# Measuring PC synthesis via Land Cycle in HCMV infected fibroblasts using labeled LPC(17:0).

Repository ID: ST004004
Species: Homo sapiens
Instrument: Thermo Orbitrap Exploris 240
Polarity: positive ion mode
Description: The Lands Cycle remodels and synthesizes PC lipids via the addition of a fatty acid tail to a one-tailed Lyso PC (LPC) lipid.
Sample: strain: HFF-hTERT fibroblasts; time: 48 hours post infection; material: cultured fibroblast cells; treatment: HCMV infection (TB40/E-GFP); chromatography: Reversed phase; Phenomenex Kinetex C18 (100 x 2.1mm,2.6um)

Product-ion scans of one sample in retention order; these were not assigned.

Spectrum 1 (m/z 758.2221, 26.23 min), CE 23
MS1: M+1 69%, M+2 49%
mz,intensity
758.220,5
575.442,4
503.107,52
429.089,61
418.995,4
415.037,52
359.029,33
355.070,37
299.062,100
295.103,6
281.052,23
239.095,19
225.043,11
221.085,17
167.055,6
149.045,10
146.930,4
91.095,3

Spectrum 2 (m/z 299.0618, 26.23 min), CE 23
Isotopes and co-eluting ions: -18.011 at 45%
mz,intensity
299.062,100
226.074,61
117.076,64
92.032,55

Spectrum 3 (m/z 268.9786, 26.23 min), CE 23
mz,intensity
179.480,99
94.605,98
91.455,100
66.828,100

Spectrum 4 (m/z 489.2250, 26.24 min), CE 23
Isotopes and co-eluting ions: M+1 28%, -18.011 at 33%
mz,intensity
489.225,100
450.452,8
284.186,7
271.723,7
164.082,7
101.888,7
52.939,8

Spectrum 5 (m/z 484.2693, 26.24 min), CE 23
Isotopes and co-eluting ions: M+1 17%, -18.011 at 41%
mz,intensity
484.275,100
391.687,33
309.351,32
217.149,41
210.940,33
70.025,34

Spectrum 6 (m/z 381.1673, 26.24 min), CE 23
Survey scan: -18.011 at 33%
mz,intensity
381.167,100
305.818,7
209.981,6
202.066,11
180.008,6
177.179,6
141.950,6
114.060,6

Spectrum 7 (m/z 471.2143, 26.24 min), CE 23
mz,intensity
471.214,100
443.317,21
366.872,22
269.087,21
207.152,23
194.009,18
134.846,20
96.912,20

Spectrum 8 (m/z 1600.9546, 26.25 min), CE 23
mz,intensity
1474.228,100
1364.102,79
1207.260,94
1088.897,78
796.064,77
660.018,78
414.140,95
243.694,80
218.634,80

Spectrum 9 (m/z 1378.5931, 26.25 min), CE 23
mz,intensity
1249.596,85
1191.364,88
963.337,86
742.651,95
618.977,78
526.513,100

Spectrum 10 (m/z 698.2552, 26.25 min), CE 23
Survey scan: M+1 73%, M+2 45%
mz,intensity
451.453,100
336.183,90
329.734,87
285.775,86

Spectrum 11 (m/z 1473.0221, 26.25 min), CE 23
mz,intensity
687.142,99
520.131,100
240.242,93
173.635,89
167.688,91
160.776,85
160.376,83
152.597,97

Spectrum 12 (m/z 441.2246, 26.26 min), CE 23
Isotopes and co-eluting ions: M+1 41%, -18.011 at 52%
mz,intensity
441.225,100
294.884,4
288.347,4
242.883,4
197.936,4
128.045,4
106.110,4

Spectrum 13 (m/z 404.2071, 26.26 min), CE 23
mz,intensity
310.648,80
194.112,75
182.658,78
160.628,82
148.244,83
108.228,77
88.978,86
81.782,85
61.040,100

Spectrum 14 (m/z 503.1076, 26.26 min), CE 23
mz,intensity
415.036,72
359.028,39
353.746,21
299.062,100
284.353,21
281.052,28
191.058,26
167.056,27
149.044,30
109.965,18
98.922,22
76.043,20
70.971,27
53.919,19

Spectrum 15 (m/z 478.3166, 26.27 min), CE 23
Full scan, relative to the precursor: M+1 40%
mz,intensity
286.765,100
220.709,91
217.807,94
161.365,91
154.274,83
88.175,98
81.619,99
56.795,87
54.677,83

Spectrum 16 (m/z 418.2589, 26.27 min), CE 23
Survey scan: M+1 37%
mz,intensity
254.992,81
188.928,100
145.030,82
102.976,92
59.905,83

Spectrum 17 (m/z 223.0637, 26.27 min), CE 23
mz,intensity
223.064,100
220.215,13
205.951,13
202.089,24
197.108,11
190.235,13
146.962,11

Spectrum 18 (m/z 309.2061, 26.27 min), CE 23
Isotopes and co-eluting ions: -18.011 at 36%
mz,intensity
296.150,89
127.576,100
123.722,92
94.226,89
72.679,78
69.225,92
66.451,99
62.199,94
56.825,89
56.317,97
53.792,95

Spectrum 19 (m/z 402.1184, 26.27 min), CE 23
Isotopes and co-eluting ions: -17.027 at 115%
mz,intensity
287.699,94
86.064,100
59.977,95
57.984,85
55.989,89
51.019,95

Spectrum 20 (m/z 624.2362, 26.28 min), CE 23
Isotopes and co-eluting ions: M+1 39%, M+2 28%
mz,intensity
551.426,100
194.980,93
125.899,87
74.099,90

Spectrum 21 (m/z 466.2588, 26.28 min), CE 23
mz,intensity
438.841,99
329.980,100
91.968,96
68.900,85
67.999,92

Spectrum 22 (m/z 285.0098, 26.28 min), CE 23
mz,intensity
202.089,100
202.066,70
95.911,60
94.024,53
70.998,49
70.892,56
69.041,48
66.986,60
58.075,59

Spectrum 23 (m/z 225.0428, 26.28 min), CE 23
mz,intensity
225.043,100
113.124,26
94.974,22

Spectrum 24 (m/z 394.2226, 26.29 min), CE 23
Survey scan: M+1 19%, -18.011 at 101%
mz,intensity
330.462,72
209.117,70
124.583,56
122.446,64
88.978,100
72.403,63
60.673,61
59.693,70
52.470,58
52.160,61

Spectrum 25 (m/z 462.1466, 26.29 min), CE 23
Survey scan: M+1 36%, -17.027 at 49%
mz,intensity
126.792,84
119.676,89
103.164,91
91.727,89
76.702,94
67.871,84
62.806,100
61.879,84
51.461,98

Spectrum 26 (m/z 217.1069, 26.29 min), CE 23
mz,intensity
217.107,100
175.113,19
155.070,25

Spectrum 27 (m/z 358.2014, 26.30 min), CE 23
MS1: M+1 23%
mz,intensity
326.020,90
305.907,89
230.196,91
179.868,85
134.873,100
91.938,83
85.932,80
51.976,79

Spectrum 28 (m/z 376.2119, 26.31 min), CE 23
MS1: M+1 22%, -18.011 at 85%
mz,intensity
128.931,88
82.933,100
81.913,95
67.881,78

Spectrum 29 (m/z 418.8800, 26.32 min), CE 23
mz,intensity
374.305,91
339.851,87
142.956,83
89.017,100

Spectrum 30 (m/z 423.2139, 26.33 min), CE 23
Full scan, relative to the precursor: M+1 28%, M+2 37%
mz,intensity
404.861,90
366.982,86
325.296,100
102.935,77
63.922,96

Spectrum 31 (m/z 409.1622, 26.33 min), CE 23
mz,intensity
409.162,100
342.344,20
244.248,21
215.922,18
161.130,21
132.123,21
88.869,20
78.967,20
67.947,18

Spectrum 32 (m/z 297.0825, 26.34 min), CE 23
mz,intensity
213.579,87
83.803,100
62.293,74
59.152,73

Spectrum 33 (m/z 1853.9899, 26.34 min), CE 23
mz,intensity
808.200,86
664.790,93
542.484,87
288.695,88
200.959,100
180.778,89
175.970,78

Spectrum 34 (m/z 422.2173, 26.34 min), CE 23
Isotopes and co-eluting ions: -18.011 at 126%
mz,intensity
293.021,90
214.703,99
207.513,85
189.002,92
133.713,81
125.728,95
120.303,93
111.591,100
102.718,84
71.245,98
69.905,85
65.736,93

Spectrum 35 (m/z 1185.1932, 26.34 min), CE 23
mz,intensity
976.459,100
732.563,89
698.139,88
618.191,100
606.681,90
541.433,84
437.778,82
410.692,84
176.163,85
156.934,94
143.174,88

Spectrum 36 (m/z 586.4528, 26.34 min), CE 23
mz,intensity
448.825,79
369.028,83
116.956,80
86.880,78
78.055,92
77.933,100

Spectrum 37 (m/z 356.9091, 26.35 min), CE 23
mz,intensity
177.970,91
95.062,100

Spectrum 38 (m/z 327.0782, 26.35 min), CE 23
mz,intensity
327.078,100
209.804,13
183.189,14
86.075,18

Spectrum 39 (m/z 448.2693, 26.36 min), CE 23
mz,intensity
383.321,75
257.296,78
245.852,90
141.094,78
94.986,85
51.019,100

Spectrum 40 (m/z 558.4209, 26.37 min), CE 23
mz,intensity
395.485,100
317.956,86
281.820,88
249.862,89
245.227,80
179.158,98
93.947,94
80.964,93
